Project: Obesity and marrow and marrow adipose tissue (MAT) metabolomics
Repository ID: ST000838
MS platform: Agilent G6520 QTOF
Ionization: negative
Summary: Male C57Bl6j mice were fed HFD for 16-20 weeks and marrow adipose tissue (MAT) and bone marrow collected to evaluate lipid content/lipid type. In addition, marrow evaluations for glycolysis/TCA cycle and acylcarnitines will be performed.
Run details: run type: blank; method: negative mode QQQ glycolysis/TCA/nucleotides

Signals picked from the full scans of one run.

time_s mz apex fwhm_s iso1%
1991 175.0 3.9e3 22 -
1994 249.1 9.0e2 156 -
1994 339.0 7.4e2 23 -
1995 253.2 5.8e2 29 -
1998 173.0 3.1e3 5 -
2012 173.0 3.4e3 21 -
2014 281.2 1.3e3 17 -
2019 255.2 1.9e4 7 20
2019 283.3 1.4e4 11 18
2019 421.2 1.1e4 4 22
2019 325.2 5.7e3 6 22
2019 311.2 4.9e3 7 23
2019 431.0 3.9e3 4 -
2019 281.2 3.4e3 8 -
2019 253.2 2.4e3 4 -
2019 293.2 1.9e3 7 -
2019 585.3 1.9e3 6 -
2019 481.0 1.8e3 5 -
2019 227.2 1.7e3 5 -
2019 241.2 1.6e3 6 -
2019 269.2 1.4e3 8 -
2019 806.0 1.2e3 5 -
2019 956.0 1.2e3 7 -
2019 621.3 1.1e3 6 -
2019 581.0 1.0e3 6 -
2019 495.0 1.0e3 7 -
2019 631.0 9.4e2 5 -
2019 297.2 9.2e2 9 -
2019 531.0 8.3e2 8 -
2019 265.1 7.2e2 17 -
2020 175.0 3.7e3 6 -
2023 173.0 1.2e4 5 13
2023 160.8 5.1e3 5 -
2023 162.8 4.1e3 5 -
2023 325.0 3.1e3 5 -
2023 154.9 2.8e3 5 -
2023 461.3 2.5e3 4 37
2023 487.3 2.5e3 4 -
2023 370.9 2.3e3 5 30
2023 412.8 1.4e3 3 -
